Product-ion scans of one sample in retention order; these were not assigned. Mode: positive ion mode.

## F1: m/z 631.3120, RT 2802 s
large, >50%: [631.314]
medium, 15-50%: [225.091, 83.011]
small, <15%: [194.128, 367.189, 315.012, 389.722, 51.952]

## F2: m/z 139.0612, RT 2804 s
large, >50%: [116.972, 139.061]
medium, 15-50%: [69.046, 115.964, 57.936]
small, <15%: [111.067, 121.040, 121.051]

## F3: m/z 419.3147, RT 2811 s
large, >50%: [149.023, 71.086, 57.071, 85.102]
small, <15%: [89.061, 102.935, 97.959]

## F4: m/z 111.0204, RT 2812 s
large, >50%: [97.010]
medium, 15-50%: [88.005, 106.015]
small, <15%: [111.021, 78.995]

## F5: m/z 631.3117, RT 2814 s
large, >50%: [631.311]
medium, 15-50%: [225.092, 83.011, 194.127, 179.104]
small, <15%: [285.112, 286.124, 532.446, 120.876, 596.986, 105.879]

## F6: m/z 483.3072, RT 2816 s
large, >50%: [329.172, 92.011]
medium, 15-50%: [352.122, 332.105, 343.187, 197.206, 283.986, 228.978, 312.093, 55.977]

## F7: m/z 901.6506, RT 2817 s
large, >50%: [469.329, 455.312]
small, <15%: [92.011, 331.018, 557.313, 426.704, 315.728]

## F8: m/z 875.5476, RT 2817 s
large, >50%: [429.210]
medium, 15-50%: [469.329, 317.084]
small, <15%: [92.012, 681.152, 804.300, 295.360, 288.236, 217.275, 109.101, 90.997, 107.105]

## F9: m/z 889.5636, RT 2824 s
large, >50%: [429.210]
medium, 15-50%: [483.346, 317.085]
small, <15%: [429.264, 680.924, 681.151, 215.904, 316.271, 101.882, 308.183, 73.900]

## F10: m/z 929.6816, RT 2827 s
large, >50%: [483.345, 469.328]
small, <15%: [92.013, 681.173, 910.451, 276.187, 75.992, 159.151, 293.171]

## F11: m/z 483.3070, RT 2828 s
large, >50%: [92.010, 329.172]
medium, 15-50%: [343.189, 155.143, 66.065, 159.075, 81.887, 111.846, 56.017]

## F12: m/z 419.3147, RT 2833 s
large, >50%: [71.086, 149.023, 57.071]
medium, 15-50%: [85.102]
small, <15%: [60.969, 70.962, 240.036, 50.017]

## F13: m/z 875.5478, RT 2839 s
large, >50%: [429.210]
medium, 15-50%: [469.327]
small, <15%: [317.083, 681.169]

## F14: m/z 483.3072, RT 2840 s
large, >50%: [329.172]
medium, 15-50%: [92.013, 171.005, 444.854, 408.840, 270.824, 466.196, 343.147, 155.144, 108.120, 67.904]

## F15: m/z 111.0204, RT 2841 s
large, >50%: [97.010]
medium, 15-50%: [88.005, 106.015]
small, <15%: [111.021, 78.995, 87.004]

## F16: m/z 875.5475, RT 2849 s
large, >50%: [429.210]
medium, 15-50%: [469.329, 317.085]
small, <15%: [92.012, 387.290, 418.378, 471.881]

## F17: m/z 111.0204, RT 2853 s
large, >50%: [97.010, 88.005]
medium, 15-50%: [106.015]
small, <15%: [111.021, 78.995]

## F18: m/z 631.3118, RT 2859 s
large, >50%: [631.312]
medium, 15-50%: [225.091, 194.128]
small, <15%: [83.011, 482.786, 551.949, 291.343, 180.891, 179.104, 121.140]

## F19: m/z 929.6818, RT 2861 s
large, >50%: [483.345, 469.328]
small, <15%: [92.013, 455.314, 497.359, 681.213, 468.652, 532.344, 305.846, 108.027, 66.070]

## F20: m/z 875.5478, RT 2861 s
large, >50%: [429.209]
medium, 15-50%: [469.329, 317.084]
small, <15%: [864.275, 509.890, 92.011, 424.291, 170.220, 817.019, 295.336, 147.849, 85.063]

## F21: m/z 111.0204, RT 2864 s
large, >50%: [97.010, 88.005]
medium, 15-50%: [106.015]
small, <15%: [111.021, 87.005, 78.995]

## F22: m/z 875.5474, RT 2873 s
large, >50%: [429.210]
medium, 15-50%: [469.328]
small, <15%: [317.086, 681.184, 386.312, 236.044, 265.755, 124.998, 92.011]

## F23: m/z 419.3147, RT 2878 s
large, >50%: [71.086, 149.023, 57.071]
medium, 15-50%: [85.102]
small, <15%: [92.011, 350.066, 241.296, 145.970, 69.896, 53.897]

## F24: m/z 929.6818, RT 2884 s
large, >50%: [483.345, 469.328]
small, <15%: [92.011, 681.185, 784.769, 194.128, 479.051, 161.135]

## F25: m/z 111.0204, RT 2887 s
large, >50%: [97.010]
medium, 15-50%: [88.005]
small, <15%: [106.015, 111.021]

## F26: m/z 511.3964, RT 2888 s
large, >50%: [511.396]
small, <15%: [470.332, 92.013, 259.289, 105.904, 58.921]

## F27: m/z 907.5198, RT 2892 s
large, >50%: [461.181]
medium, 15-50%: [349.056]
small, <15%: [681.145, 92.011, 180.907, 236.930, 763.340, 252.086, 234.733, 143.923]

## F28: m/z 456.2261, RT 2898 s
large, >50%: [168.944, 214.950, 138.934]
medium, 15-50%: [71.086, 57.071]
small, <15%: [327.075, 105.000, 92.012, 178.185, 150.043, 67.005]

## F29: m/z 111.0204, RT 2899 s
large, >50%: [97.010]
medium, 15-50%: [88.005, 106.015]
small, <15%: [111.021, 78.995]

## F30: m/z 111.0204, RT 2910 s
large, >50%: [97.010, 88.005]
medium, 15-50%: [106.015]
small, <15%: [111.021, 78.995]

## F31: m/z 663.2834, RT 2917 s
large, >50%: [663.284]
medium, 15-50%: [225.092]
small, <15%: [92.012, 461.182, 114.983, 642.902, 83.011, 80.978, 73.916, 80.883, 89.062]

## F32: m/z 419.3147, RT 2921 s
large, >50%: [149.023, 71.086, 57.071]
medium, 15-50%: [85.102]
small, <15%: [274.836, 167.128, 60.887]

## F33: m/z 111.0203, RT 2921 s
large, >50%: [97.010]
medium, 15-50%: [88.005, 106.015]
small, <15%: [111.021, 78.995]

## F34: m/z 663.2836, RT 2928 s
large, >50%: [663.284]
medium, 15-50%: [225.092, 461.181, 92.010]
small, <15%: [114.983, 194.127, 478.014, 349.058, 467.775, 413.972, 92.015, 83.011, 193.014, 470.466, 80.883, 146.935, 55.961]

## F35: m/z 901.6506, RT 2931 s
large, >50%: [469.329, 455.314]
small, <15%: [497.360, 92.010, 681.130, 513.115, 422.799, 79.976]

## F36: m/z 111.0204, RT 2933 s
large, >50%: [97.010]
medium, 15-50%: [88.005, 106.015]
small, <15%: [111.021, 78.995, 92.010]

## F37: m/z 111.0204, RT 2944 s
large, >50%: [97.010, 88.005]
medium, 15-50%: [106.015]
small, <15%: [111.021, 78.995]

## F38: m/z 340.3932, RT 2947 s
large, >50%: [340.393]
small, <15%: [92.010, 92.015, 57.071, 54.030]

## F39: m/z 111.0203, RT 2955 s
large, >50%: [97.010]
medium, 15-50%: [88.005, 106.015]
small, <15%: [111.021, 78.995]

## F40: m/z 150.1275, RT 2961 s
large, >50%: [150.127]
small, <15%: [108.904, 141.938, 105.012, 108.894, 94.104, 63.047, 122.031, 129.994, 55.913, 79.002, 50.026]

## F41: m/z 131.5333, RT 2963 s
large, >50%: [97.010, 121.966, 62.930]
medium, 15-50%: [88.005, 86.097, 106.015]
small, <15%: [115.964, 121.135, 87.002, 57.928]

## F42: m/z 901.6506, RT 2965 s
large, >50%: [455.312, 469.328]
small, <15%: [92.010, 329.171, 92.016, 681.167, 483.345, 504.225, 202.104, 159.020]

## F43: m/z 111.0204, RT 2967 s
large, >50%: [97.010]
medium, 15-50%: [88.005, 106.015]
small, <15%: [111.021, 78.995]

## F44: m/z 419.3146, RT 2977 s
large, >50%: [149.023, 71.086, 57.071]
medium, 15-50%: [85.102]
small, <15%: [92.012, 127.149, 293.176, 294.312, 107.963, 107.130, 126.137]

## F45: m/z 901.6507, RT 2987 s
large, >50%: [469.328, 455.313]
small, <15%: [441.298, 483.344, 681.176, 718.198, 860.572, 607.703, 609.606, 238.950, 509.963, 265.969, 220.050]

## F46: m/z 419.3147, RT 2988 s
large, >50%: [71.086, 149.023, 57.071, 85.102]
small, <15%: [167.034, 127.148, 293.175]

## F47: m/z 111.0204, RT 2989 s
large, >50%: [97.010, 88.005]
medium, 15-50%: [106.015]
small, <15%: [111.021, 78.995]

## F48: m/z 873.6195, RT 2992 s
large, >50%: [469.328, 427.282]
small, <15%: [92.012, 455.313, 441.296, 89.947, 636.864, 329.174, 71.998]

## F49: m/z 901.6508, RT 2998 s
large, >50%: [469.329, 455.312]
medium, 15-50%: [441.297, 483.346]
small, <15%: [681.152, 92.014, 329.173, 107.026]

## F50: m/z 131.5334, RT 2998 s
large, >50%: [121.966, 62.930, 97.010]
medium, 15-50%: [88.005, 86.097, 106.015]
small, <15%: [115.964, 60.045, 69.018, 66.083]

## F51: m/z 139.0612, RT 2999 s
large, >50%: [116.972, 139.061, 69.046]
medium, 15-50%: [115.964, 57.936]
small, <15%: [111.067, 121.040, 98.962, 115.862, 56.050]

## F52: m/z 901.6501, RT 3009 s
large, >50%: [455.311, 469.328, 483.344, 441.298]
small, <15%: [308.052, 779.517, 187.858, 93.896, 111.876]

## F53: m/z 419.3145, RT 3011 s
large, >50%: [71.086, 149.023, 57.071, 85.102]
small, <15%: [127.148, 167.033]

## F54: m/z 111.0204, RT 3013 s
large, >50%: [97.010]
medium, 15-50%: [88.005, 106.015]
small, <15%: [111.021]

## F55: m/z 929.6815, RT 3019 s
large, >50%: [483.344, 469.328]
small, <15%: [92.012, 511.373, 441.300, 116.044, 230.209, 178.085, 122.044]

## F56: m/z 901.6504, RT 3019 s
large, >50%: [455.312, 469.329, 483.344, 441.296]
small, <15%: [681.172, 409.959, 509.885, 745.111]

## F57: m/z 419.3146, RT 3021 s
large, >50%: [71.086, 149.023, 57.071, 85.102]
small, <15%: [127.148, 167.034]

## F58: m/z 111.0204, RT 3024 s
large, >50%: [97.010]
medium, 15-50%: [88.005, 106.015]
small, <15%: [111.021, 78.995]

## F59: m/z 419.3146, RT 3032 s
large, >50%: [71.086, 149.023, 57.071, 85.102]
small, <15%: [127.148, 167.034]

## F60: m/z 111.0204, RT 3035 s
large, >50%: [97.010]
medium, 15-50%: [88.005, 106.015]
small, <15%: [111.021, 78.995]

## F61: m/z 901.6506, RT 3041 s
large, >50%: [455.312, 469.328, 483.343, 441.298]
small, <15%: [92.010, 681.151, 455.371, 170.222, 884.141, 92.015, 567.179, 231.161, 277.737, 441.253, 64.015]

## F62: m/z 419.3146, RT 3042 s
large, >50%: [71.086, 149.023, 57.071, 85.102]
small, <15%: [127.148, 167.034]

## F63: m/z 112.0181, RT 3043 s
large, >50%: [98.008]
medium, 15-50%: [89.002, 107.013]
small, <15%: [97.010, 88.005]

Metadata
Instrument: Q Exactive
Study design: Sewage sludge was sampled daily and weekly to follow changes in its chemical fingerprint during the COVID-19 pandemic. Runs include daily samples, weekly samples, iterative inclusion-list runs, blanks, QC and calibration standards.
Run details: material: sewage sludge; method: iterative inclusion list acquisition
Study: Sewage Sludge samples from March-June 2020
